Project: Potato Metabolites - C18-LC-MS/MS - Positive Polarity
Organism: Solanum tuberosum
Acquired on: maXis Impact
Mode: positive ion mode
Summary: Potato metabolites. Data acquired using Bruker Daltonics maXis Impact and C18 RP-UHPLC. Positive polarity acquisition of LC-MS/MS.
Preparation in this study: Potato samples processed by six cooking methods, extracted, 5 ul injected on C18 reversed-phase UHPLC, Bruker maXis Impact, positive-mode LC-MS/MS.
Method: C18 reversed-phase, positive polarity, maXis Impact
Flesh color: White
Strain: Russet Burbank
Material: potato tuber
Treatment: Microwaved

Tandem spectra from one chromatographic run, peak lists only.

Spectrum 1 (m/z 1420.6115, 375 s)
ms2 <- data.frame(mz = c(116.070, 136.072, 157.100, 187.145, 245.128, 263.140, 1372.892, 1381.076, 1410.983, 1413.919, 1414.250, 1414.626, 1417.261, 1420.620),
  int = c(194, 151, 139, 171, 144, 154, 180, 133, 135, 161, 142, 244, 139, 1000))

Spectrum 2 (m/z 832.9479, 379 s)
ms2 <- data.frame(mz = c(84.044, 84.083, 120.079, 129.102, 130.103, 185.165, 229.119, 452.290, 499.249, 584.339, 726.863, 727.865, 774.910, 832.950),
  int = c(264, 176, 365, 668, 208, 720, 181, 219, 201, 330, 359, 190, 224, 1000))

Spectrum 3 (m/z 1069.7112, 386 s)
ms2 <- data.frame(mz = c(86.098, 91.057, 102.056, 116.070, 120.086, 136.074, 187.146, 229.157, 287.142, 785.096, 854.391, 1040.292, 1065.774, 1069.700),
  int = c(184, 168, 306, 1000, 300, 321, 193, 256, 166, 164, 172, 155, 187, 224))

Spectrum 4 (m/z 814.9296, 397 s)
ms2 <- data.frame(mz = c(120.082, 165.101, 229.120, 241.081, 244.092, 258.107, 276.133, 326.170, 357.175, 358.145, 375.188, 425.237, 456.243, 570.286),
  int = c(604, 288, 1000, 289, 434, 500, 673, 458, 530, 215, 470, 256, 292, 363))

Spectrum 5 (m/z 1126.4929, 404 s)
ms2 <- data.frame(mz = c(116.069, 167.093, 185.162, 187.144, 204.089, 213.159, 227.132, 270.183, 966.320, 1067.764, 1098.960, 1120.075, 1120.241, 1126.495),
  int = c(192, 139, 1000, 235, 187, 233, 151, 146, 146, 137, 173, 135, 153, 167))

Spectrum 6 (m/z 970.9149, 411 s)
ms2 <- data.frame(mz = c(116.069, 120.080, 121.085, 129.102, 136.075, 137.079, 143.137, 159.093, 176.108, 186.081, 187.145, 221.128, 229.153, 249.121),
  int = c(869, 1000, 245, 183, 453, 235, 203, 364, 416, 188, 233, 319, 411, 356))

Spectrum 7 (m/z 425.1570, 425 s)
ms2 <- data.frame(mz = c(119.049, 120.067, 122.975, 131.965, 156.891, 162.076, 168.993, 172.952, 195.140, 210.958, 286.873, 373.172, 400.885, 425.157),
  int = c(236, 162, 129, 137, 146, 209, 121, 190, 126, 124, 124, 137, 140, 1000))

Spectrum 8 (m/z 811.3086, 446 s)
ms2 <- data.frame(mz = c(116.071, 120.079, 177.100, 189.089, 237.121, 241.134, 343.021, 409.160, 410.164, 425.134, 426.135, 427.129, 536.671, 775.732),
  int = c(97, 192, 101, 87, 82, 94, 89, 89, 90, 1000, 304, 101, 89, 84))

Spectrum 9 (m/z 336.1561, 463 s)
ms2 <- data.frame(mz = c(116.969, 123.117, 124.111, 124.160, 136.052, 137.061, 138.051, 140.969, 162.073, 164.066, 170.906, 177.130, 199.118, 214.103),
  int = c(98, 97, 794, 95, 1000, 100, 376, 86, 120, 100, 84, 95, 79, 77))

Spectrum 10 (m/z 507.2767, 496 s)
ms2 <- data.frame(mz = c(99.075, 116.016, 120.086, 125.006, 142.034, 162.025, 177.029, 179.051, 179.088, 181.143, 184.074, 223.142, 233.060, 328.283),
  int = c(134, 179, 136, 99, 171, 104, 174, 122, 94, 91, 1000, 134, 107, 93))

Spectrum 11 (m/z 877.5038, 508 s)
ms2 <- data.frame(mz = c(164.928, 187.081, 236.953, 379.966, 459.196, 509.906, 542.342, 549.329, 561.531, 576.614, 627.084, 633.064, 721.945, 877.503),
  int = c(54, 50, 55, 55, 52, 60, 53, 65, 57, 61, 68, 53, 59, 1000))

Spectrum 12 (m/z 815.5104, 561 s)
ms2 <- data.frame(mz = c(117.064, 119.049, 142.121, 157.088, 157.132, 165.133, 258.003, 284.990, 291.225, 383.163, 437.312, 694.374, 813.654, 815.515),
  int = c(85, 60, 61, 59, 75, 59, 57, 60, 139, 66, 63, 69, 67, 1000))

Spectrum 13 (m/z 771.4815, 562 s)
ms2 <- data.frame(mz = c(147.096, 150.024, 165.100, 247.202, 371.909, 382.972, 396.882, 458.242, 479.875, 512.410, 622.025, 675.950, 685.370, 771.485),
  int = c(78, 52, 54, 48, 64, 54, 58, 49, 50, 89, 57, 59, 55, 1000))

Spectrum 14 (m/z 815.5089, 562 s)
ms2 <- data.frame(mz = c(89.062, 134.969, 136.073, 220.965, 233.160, 248.211, 296.907, 472.439, 526.581, 619.252, 657.391, 664.622, 813.779, 815.511),
  int = c(73, 64, 59, 51, 51, 48, 58, 54, 50, 48, 48, 56, 48, 1000))

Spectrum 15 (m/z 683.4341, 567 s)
ms2 <- data.frame(mz = c(86.095, 177.104, 222.113, 229.219, 271.158, 287.156, 337.279, 355.094, 363.028, 435.247, 448.021, 597.366, 622.027, 683.431),
  int = c(24, 28, 25, 27, 27, 22, 26, 25, 22, 27, 25, 25, 230, 1000))

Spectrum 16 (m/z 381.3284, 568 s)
ms2 <- data.frame(mz = c(111.038, 127.033, 129.046, 131.026, 145.046, 148.019, 170.999, 218.989, 223.095, 269.961, 313.982, 363.324, 364.313, 381.332),
  int = c(287, 197, 311, 187, 284, 147, 129, 142, 132, 134, 129, 145, 147, 1000))

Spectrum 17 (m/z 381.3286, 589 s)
ms2 <- data.frame(mz = c(111.038, 113.016, 115.035, 127.028, 129.049, 145.044, 148.026, 188.970, 199.064, 277.976, 363.317, 364.323, 365.297, 381.328),
  int = c(200, 96, 88, 228, 293, 279, 93, 85, 95, 90, 314, 85, 93, 1000))

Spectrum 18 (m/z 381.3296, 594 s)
ms2 <- data.frame(mz = c(101.019, 111.037, 127.033, 128.045, 128.949, 129.045, 129.136, 145.040, 169.081, 175.109, 363.315, 365.308, 367.293, 381.328),
  int = c(86, 204, 143, 91, 93, 165, 94, 146, 106, 98, 217, 120, 96, 1000))

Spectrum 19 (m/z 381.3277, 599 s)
ms2 <- data.frame(mz = c(77.003, 111.037, 111.080, 127.031, 128.040, 129.048, 131.029, 145.044, 203.054, 218.013, 347.296, 363.322, 365.304, 381.330),
  int = c(90, 155, 116, 129, 93, 294, 126, 222, 98, 96, 113, 284, 166, 1000))

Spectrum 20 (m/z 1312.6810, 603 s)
ms2 <- data.frame(mz = c(162.074, 261.037, 262.253, 338.110, 552.496, 553.502, 554.504, 598.140, 760.194, 761.202, 1149.630, 1150.636, 1151.624, 1312.688),
  int = c(141, 356, 77, 75, 1000, 344, 203, 244, 103, 110, 358, 125, 74, 119))

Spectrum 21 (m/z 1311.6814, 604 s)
ms2 <- data.frame(mz = c(162.077, 200.078, 261.036, 270.102, 542.088, 552.500, 553.501, 554.505, 598.140, 761.196, 959.638, 1149.630, 1150.628, 1311.700),
  int = c(134, 98, 255, 95, 109, 1000, 482, 100, 259, 107, 112, 218, 129, 111))

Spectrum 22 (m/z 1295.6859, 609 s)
ms2 <- data.frame(mz = c(162.077, 261.035, 306.117, 437.073, 536.502, 537.505, 538.509, 598.138, 599.130, 760.191, 1133.623, 1134.634, 1135.642, 1295.688),
  int = c(111, 358, 68, 78, 1000, 394, 94, 187, 75, 259, 89, 131, 71, 184))

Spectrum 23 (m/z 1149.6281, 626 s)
ms2 <- data.frame(mz = c(162.076, 261.036, 280.263, 298.271, 314.268, 534.491, 552.498, 553.502, 554.504, 598.138, 599.141, 600.151, 1149.626),
  int = c(128, 188, 46, 49, 25, 31, 1000, 462, 116, 152, 64, 20, 197))

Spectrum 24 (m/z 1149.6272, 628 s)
ms2 <- data.frame(mz = c(126.053, 162.075, 261.038, 298.276, 534.492, 535.489, 545.779, 552.497, 553.501, 554.509, 598.135, 599.129, 743.077, 1149.622),
  int = c(40, 228, 212, 47, 51, 60, 44, 1000, 329, 60, 207, 54, 47, 140))

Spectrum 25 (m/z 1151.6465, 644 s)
ms2 <- data.frame(mz = c(162.076, 261.037, 262.036, 265.258, 302.062, 552.494, 553.518, 554.513, 555.517, 556.513, 557.533, 598.142, 620.114, 1151.646),
  int = c(361, 133, 107, 96, 109, 146, 107, 1000, 543, 244, 148, 228, 100, 172))

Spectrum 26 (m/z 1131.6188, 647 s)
ms2 <- data.frame(mz = c(162.076, 163.079, 245.224, 261.037, 262.254, 263.254, 516.476, 517.480, 534.488, 535.493, 536.492, 598.137, 952.529, 1131.622),
  int = c(294, 87, 88, 320, 233, 68, 539, 254, 1000, 406, 103, 174, 83, 274))

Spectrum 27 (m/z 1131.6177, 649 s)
ms2 <- data.frame(mz = c(162.074, 261.037, 262.254, 263.257, 437.066, 516.476, 517.475, 518.481, 534.487, 535.490, 536.502, 598.140, 952.540, 1131.619),
  int = c(286, 270, 332, 105, 74, 618, 169, 93, 1000, 425, 96, 354, 234, 243))

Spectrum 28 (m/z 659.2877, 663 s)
ms2 <- data.frame(mz = c(144.067, 176.120, 203.913, 295.122, 318.930, 324.970, 326.876, 347.180, 361.897, 582.425, 583.248, 584.267, 639.311, 659.288),
  int = c(71, 45, 36, 37, 36, 43, 36, 39, 41, 42, 67, 67, 90, 1000))

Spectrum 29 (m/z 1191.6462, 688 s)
ms2 <- data.frame(mz = c(126.054, 138.059, 144.076, 161.110, 186.082, 204.090, 221.098, 508.977, 534.480, 552.153, 552.496, 553.502, 554.508, 556.023),
  int = c(63, 35, 42, 48, 70, 176, 49, 47, 52, 67, 1000, 373, 114, 41))

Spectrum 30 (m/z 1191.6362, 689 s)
ms2 <- data.frame(mz = c(126.059, 138.053, 186.077, 204.088, 205.091, 261.038, 280.261, 281.275, 298.280, 534.487, 552.498, 553.502, 554.509, 812.519),
  int = c(50, 70, 73, 165, 60, 45, 49, 31, 34, 36, 1000, 356, 101, 46))

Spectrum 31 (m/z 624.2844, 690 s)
ms2 <- data.frame(mz = c(289.943, 331.954, 393.970, 413.975, 455.989, 475.992, 477.990, 540.004, 541.007, 558.017, 622.028),
  int = c(26, 34, 59, 24, 37, 47, 84, 103, 35, 39, 1000))

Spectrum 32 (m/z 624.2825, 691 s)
ms2 <- data.frame(mz = c(125.992, 289.945, 331.952, 351.961, 352.940, 393.968, 413.976, 455.985, 475.995, 477.988, 540.005, 541.009, 558.013, 622.030),
  int = c(23, 24, 33, 26, 27, 34, 30, 52, 45, 89, 208, 39, 59, 1000))

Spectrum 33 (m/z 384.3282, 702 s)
ms2 <- data.frame(mz = c(112.035, 118.973, 123.070, 129.028, 149.042, 182.972, 183.115, 188.970, 191.020, 191.967, 192.025, 203.044, 211.996, 384.330),
  int = c(84, 82, 89, 82, 86, 91, 91, 87, 93, 82, 86, 121, 137, 1000))

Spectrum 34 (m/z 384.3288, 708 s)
ms2 <- data.frame(mz = c(113.079, 116.954, 132.983, 140.000, 145.111, 184.112, 203.057, 217.001, 284.782, 312.124, 334.258, 364.331, 382.342, 384.330),
  int = c(79, 104, 96, 66, 60, 94, 154, 61, 66, 63, 61, 61, 104, 1000))

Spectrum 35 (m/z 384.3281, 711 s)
ms2 <- data.frame(mz = c(91.023, 128.088, 158.056, 160.044, 161.128, 203.059, 233.893, 257.007, 263.974, 276.102, 288.218, 300.002, 342.289, 384.329),
  int = c(83, 78, 57, 56, 114, 68, 59, 67, 67, 59, 56, 59, 63, 1000))

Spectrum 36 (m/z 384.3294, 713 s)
ms2 <- data.frame(mz = c(86.059, 127.039, 128.052, 129.050, 131.032, 155.115, 161.070, 176.073, 203.060, 212.882, 248.115, 270.095, 382.330, 384.329),
  int = c(102, 109, 162, 167, 104, 118, 95, 102, 141, 123, 97, 116, 144, 1000))

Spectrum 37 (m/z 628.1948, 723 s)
ms2 <- data.frame(mz = c(223.064, 225.044, 266.995, 267.999, 281.051, 285.012, 299.063, 355.069, 356.067, 357.066, 359.029, 360.029, 371.099, 372.107),
  int = c(771, 478, 176, 195, 259, 415, 595, 1000, 569, 173, 363, 168, 386, 178))

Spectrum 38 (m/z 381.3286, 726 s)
ms2 <- data.frame(mz = c(95.007, 111.039, 129.052, 133.105, 145.048, 152.977, 189.881, 206.983, 209.988, 223.125, 289.103, 313.908, 363.313, 381.329),
  int = c(386, 424, 561, 432, 901, 364, 417, 402, 348, 379, 394, 379, 583, 1000))

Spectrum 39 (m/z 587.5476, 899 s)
ms2 <- data.frame(mz = c(132.988, 162.046, 194.971, 217.978, 218.058, 218.948, 310.869, 317.999, 319.155, 322.963, 383.000, 558.037, 584.566, 587.550),
  int = c(103, 103, 116, 88, 91, 106, 103, 96, 98, 88, 139, 96, 101, 1000))
